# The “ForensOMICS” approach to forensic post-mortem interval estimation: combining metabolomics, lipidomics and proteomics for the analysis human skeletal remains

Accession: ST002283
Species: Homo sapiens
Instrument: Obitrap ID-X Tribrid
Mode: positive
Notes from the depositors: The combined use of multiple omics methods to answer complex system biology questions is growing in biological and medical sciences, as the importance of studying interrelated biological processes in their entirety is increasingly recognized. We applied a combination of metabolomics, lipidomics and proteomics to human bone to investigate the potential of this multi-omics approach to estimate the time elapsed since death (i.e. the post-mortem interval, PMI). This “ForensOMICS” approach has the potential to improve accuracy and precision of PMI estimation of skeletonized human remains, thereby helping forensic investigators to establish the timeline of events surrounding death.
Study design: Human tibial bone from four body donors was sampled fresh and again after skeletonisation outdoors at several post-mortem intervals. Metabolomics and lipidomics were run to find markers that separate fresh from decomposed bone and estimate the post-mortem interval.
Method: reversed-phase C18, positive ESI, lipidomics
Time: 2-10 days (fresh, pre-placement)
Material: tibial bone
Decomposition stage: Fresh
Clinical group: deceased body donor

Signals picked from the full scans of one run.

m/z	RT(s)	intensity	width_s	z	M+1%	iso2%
860.6670	60	4.1e5	21	-	-	-
1125.8277	60	2.5e5	6	-	-	-
578.4142	61	3.6e5	37	-	-	-
524.4530	61	2.9e5	8	-	-	-
483.8795	66	2.8e5	16	-	-	-
509.6996	66	2.6e5	3	-	-	-
651.7907	66	2.4e5	4	-	-	-
858.6026	72	3.7e5	7	-	-	-
612.4277	72	3.3e5	3	-	-	-
923.6385	72	3.1e5	5	-	-	-
1081.8023	72	2.4e5	5	-	-	-
598.0864	72	2.7e5	3	-	-	-
708.5132	76	1.2e6	3	-	-	-
663.4564	76	7.0e5	2	-	-	-
680.4805	76	6.5e5	2	-	-	-
664.4623	76	5.2e5	2	-	-	-
452.3229	76	5.0e5	3	-	-	-
1124.8248	76	4.2e5	5	-	-	-
689.5253	76	4.1e5	21	-	-	-
772.6156	76	3.9e5	5	-	-	-
728.5892	76	3.1e5	3	-	-	-
744.5838	76	3.0e5	4	-	-	-
684.5626	76	2.8e5	4	-	-	-
949.7230	76	2.6e5	3	-	-	-
700.5566	77	2.5e5	3	1	43	-
654.1143	78	2.7e5	4	-	-	-
690.6584	78	2.5e5	2	-	-	-
1052.7666	86	2.5e5	6	-	-	-
1184.8461	87	2.4e5	8	-	-	-
582.0377	90	8.1e5	7	-	-	-
885.5505	90	7.8e5	5	1	43	-
596.3788	90	7.0e5	7	3	83	-
611.0542	90	6.7e5	6	3	95	-
655.0805	90	3.6e5	5	3	69	-
929.5762	90	2.8e5	3	-	-	-
443.3373	90	2.5e5	5	-	-	-
625.7298	91	4.6e5	9	3	162	-
1119.5722	91	2.7e5	4	-	-	-
640.4049	91	4.3e5	5	-	-	-
567.0279	92	9.3e5	7	3	73	-
581.7034	92	7.4e5	6	-	-	-
597.0477	92	4.0e5	6	-	-	-
523.0019	93	1.2e6	8	3	78	-
537.6773	93	1.2e6	7	3	68	-
508.3267	93	8.7e5	7	3	73	-
464.3003	93	6.5e5	6	3	69	-
995.5554	93	5.1e5	5	-	-	-
582.3721	93	4.3e5	6	-	-	-
939.5038	93	3.9e5	5	-	-	-
832.4335	93	3.9e5	9	-	-	-
1003.5119	93	3.1e5	6	-	-	-
966.9884	93	2.8e5	3	2	177	-
934.4685	93	2.6e5	5	-	-	-
971.4711	93	2.4e5	6	-	-	-
687.4330	94	1.9e6	5	2	75	-
775.4852	94	1.7e6	6	2	102	-
753.4721	94	1.5e6	6	2	80	-
797.4981	94	1.5e6	6	2	77	-
709.4463	94	1.5e6	6	2	99	-
552.3526	94	1.1e6	6	3	120	-
493.6515	94	9.9e5	6	3	68	-
906.4778	94	4.2e5	7	-	-	-
931.4968	94	4.1e5	5	-	-	-
816.6412	94	3.8e5	3	-	-	-
421.3536	94	3.2e5	6	-	-	-
731.4590	94	1.6e6	6	2	76	-
599.3805	94	1.2e6	6	-	-	-
819.5116	94	1.2e6	6	2	71	-
841.5243	94	9.7e5	6	2	66	-
478.9759	94	9.1e5	6	-	-	-
703.5405	94	7.2e5	5	-	-	-
863.5370	94	6.9e5	7	1	55	-
623.9553	94	6.9e5	8	-	-	-
557.4458	94	6.8e5	4	-	-	-
995.2194	94	5.5e5	4	-	-	-
886.0523	94	5.3e5	6	-	-	-
533.3411	94	5.3e5	5	2	100	-
707.8793	94	4.8e5	4	-	-	-
881.4506	94	4.5e5	5	2	67	-
538.3461	94	4.1e5	5	-	-	-
567.6964	94	3.9e5	8	-	-	-
883.4536	94	3.8e5	4	-	-	-
937.9893	94	3.6e5	4	-	-	-
695.3796	94	3.6e5	2	-	-	-
876.6622	94	3.4e5	12	-	-	-
620.4386	94	3.3e5	9	-	-	-
482.3693	94	3.0e5	3	-	-	-
570.4217	94	2.7e5	6	-	-	-
577.3673	95	9.2e5	4	2	80	-
742.9019	95	5.1e5	4	2	69	-
727.3702	95	3.7e5	4	-	-	-
825.9334	95	3.3e5	3	-	-	-
763.3838	95	3.1e5	4	-	-	-
832.9233	95	3.0e5	2	-	-	-
621.3935	95	1.2e6	5	2	72	-
555.3542	95	1.2e6	4	2	39	-
445.2895	95	4.7e5	6	-	-	-
947.4747	95	4.2e5	6	-	-	-
740.4644	96	8.1e5	3	-	-	-
708.3735	96	7.5e5	4	-	-	-
630.3466	96	7.5e5	4	2	53	-
511.3281	96	7.5e5	5	2	43	-
479.3101	96	6.0e5	6	-	-	-
595.3211	96	5.5e5	6	-	-	-
847.4334	96	5.3e5	7	-	-	-
423.2761	96	4.8e5	4	-	-	-
489.3158	96	4.7e5	8	-	-	-
796.4250	96	4.7e5	3	1	80	-
910.4651	96	4.4e5	4	-	-	-
825.4170	96	4.4e5	6	-	-	-
919.4632	96	4.3e5	7	-	-	-
544.3230	96	4.2e5	3	-	-	-
639.3100	96	3.8e5	3	-	-	-
608.8509	96	3.8e5	3	-	-	-
666.3604	96	3.7e5	6	-	-	-
684.8756	96	3.1e5	3	-	-	-
702.5024	96	3.0e5	3	-	-	-
467.3020	96	7.2e5	6	-	-	-
784.4892	96	6.1e5	4	-	-	-
793.4231	96	5.1e5	4	-	-	-
711.3785	96	5.0e5	3	-	-	-
951.4892	96	3.8e5	5	-	-	-
833.4240	96	3.7e5	5	-	-	-
750.4155	96	3.7e5	3	-	-	-
697.8600	96	3.6e5	4	2	100	-
665.8678	96	3.3e5	4	-	-	-
517.7917	96	2.7e5	3	-	-	-
679.3426	97	4.2e5	3	-	-	-
722.3839	98	6.3e5	5	-	-	-
524.2844	98	4.3e5	4	-	-	-
639.3495	98	4.2e5	5	-	-	-
696.3701	98	3.7e5	5	-	-	-
807.4372	98	3.7e5	3	-	-	-
819.4371	98	3.3e5	3	-	-	-
497.2722	98	6.7e5	3	-	-	-
554.2942	98	5.7e5	4	-	-	-
580.3101	98	5.6e5	5	-	-	-
663.3474	98	5.1e5	5	-	-	-
593.3066	98	4.7e5	4	-	-	-
566.2942	98	4.6e5	4	-	-	-
742.3890	98	4.6e5	4	-	-	-
651.3470	98	4.5e5	4	-	-	-
649.3329	98	4.5e5	4	-	-	-
791.4003	98	4.4e5	5	-	-	-
710.3861	98	4.1e5	3	-	-	-
817.4211	98	4.0e5	3	-	-	-
455.2628	98	3.7e5	4	-	-	-
355.1621	98	3.7e5	3	-	-	-
550.2989	98	3.7e5	5	-	-	-
537.2677	98	3.4e5	4	-	-	-
410.2043	98	3.3e5	5	-	-	-
623.3541	98	3.3e5	5	-	-	-
800.3966	98	3.0e5	4	-	-	-
522.2674	98	2.9e5	3	-	-	-
523.2881	98	2.5e5	5	-	-	-
540.3149	98	2.4e5	3	-	-	-
652.4122	99	1.8e6	5	1	30	-
569.3140	99	1.5e6	2	-	-	-
696.4384	99	1.2e6	4	-	-	-
467.2622	99	6.9e5	4	-	-	-
816.4955	99	6.8e5	4	-	-	-
505.3179	99	6.2e5	3	-	-	-
483.3050	99	5.9e5	6	-	-	-
424.2204	99	5.3e5	5	-	-	-
860.5214	99	5.3e5	3	-	-	-
538.2999	99	5.1e5	3	-	-	-
519.2554	99	5.0e5	4	-	-	-
415.2547	99	4.9e5	4	-	-	-
517.2397	99	4.9e5	4	-	-	-
665.3656	99	4.8e5	6	-	-	-
635.3175	99	4.2e5	5	-	-	-
781.4236	99	4.1e5	6	-	-	-
948.5749	99	3.8e5	4	-	-	-
549.3438	99	3.8e5	7	-	-	-
398.2041	99	3.6e5	3	-	-	-
637.3679	99	3.5e5	4	-	-	-
680.3740	99	3.4e5	8	-	-	-
625.3337	99	3.4e5	5	-	-	-
770.3838	99	3.4e5	5	-	-	-
578.2930	99	3.3e5	7	-	-	-
763.4167	99	3.3e5	3	-	-	-
607.3203	99	3.3e5	5	-	-	-
552.3157	99	3.2e5	5	-	-	-
623.3189	99	3.1e5	6	-	-	-
592.3085	99	3.0e5	5	-	-	-
571.3569	99	2.8e5	6	-	-	-
452.2141	99	2.8e5	4	-	-	-
590.2926	99	2.6e5	3	-	-	-
588.3133	99	2.4e5	5	-	-	-
505.8187	99	6.5e5	3	-	-	-
440.2147	99	5.9e5	3	-	-	-
617.3043	99	5.8e5	3	-	-	-
659.3510	99	5.7e5	3	-	-	-
367.1987	99	5.7e5	5	-	-	-
527.3311	99	5.4e5	5	-	-	-
673.3294	99	5.4e5	2	-	-	-
477.2447	99	5.4e5	4	-	-	-
503.2606	99	4.9e5	4	-	-	-
687.3457	99	4.8e5	3	-	-	-
460.2180	99	4.5e5	3	-	-	-
